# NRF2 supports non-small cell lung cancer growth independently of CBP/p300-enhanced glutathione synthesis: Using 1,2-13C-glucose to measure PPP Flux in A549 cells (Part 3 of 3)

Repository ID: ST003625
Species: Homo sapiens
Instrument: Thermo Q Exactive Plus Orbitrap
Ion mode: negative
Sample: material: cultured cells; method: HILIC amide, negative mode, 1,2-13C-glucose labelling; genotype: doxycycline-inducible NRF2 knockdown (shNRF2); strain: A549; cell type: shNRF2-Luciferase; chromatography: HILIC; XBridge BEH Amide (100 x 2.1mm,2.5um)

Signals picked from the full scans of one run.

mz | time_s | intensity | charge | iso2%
73.028 | 36 | 6.6e5 | - | -
61.017 | 36 | 4.9e6 | - | -
141.016 | 36 | 5.0e6 | - | -
65.013 | 37 | 2.0e6 | - | -
61.017 | 37 | 5.2e6 | - | -
117.928 | 37 | 5.0e5 | 1 | -
65.013 | 38 | 2.0e6 | - | -
127.000 | 38 | 1.1e6 | - | -
61.017 | 39 | 5.3e6 | - | -
141.016 | 40 | 5.3e6 | - | -
65.013 | 41 | 2.3e6 | - | -
305.082 | 41 | 6.9e5 | 1 | -
127.000 | 42 | 1.1e6 | - | -
213.055 | 44 | 5.9e5 | 1 | -
61.017 | 44 | 5.2e6 | - | -
65.013 | 45 | 2.2e6 | - | -
119.946 | 47 | 5.3e5 | - | -
347.044 | 47 | 5.2e5 | 2 | -
65.013 | 48 | 1.8e6 | - | -
141.016 | 48 | 5.3e6 | - | -
61.017 | 49 | 5.2e6 | - | -
465.305 | 49 | 8.5e5 | 1 | -
570.261 | 50 | 8.4e5 | 1 | -
98.948 | 50 | 1.2e6 | - | -
61.017 | 50 | 5.2e6 | - | -
265.148 | 51 | 1.3e6 | 1 | 4
65.013 | 51 | 2.0e6 | - | -
311.169 | 52 | 1.7e6 | 1 | 6
87.002 | 52 | 9.7e5 | - | -
339.200 | 52 | 6.5e5 | - | -
325.185 | 52 | 1.4e6 | - | -
297.153 | 52 | 1.0e6 | 1 | -
426.966 | 52 | 1.4e6 | 1 | -
448.948 | 52 | 7.2e5 | - | -
294.982 | 52 | 6.1e5 | - | -
93.008 | 52 | 4.4e5 | - | -
134.894 | 52 | 4.2e5 | - | -
200.986 | 52 | 9.0e5 | - | -
141.016 | 53 | 5.1e6 | - | -
297.957 | 53 | 9.5e5 | - | -
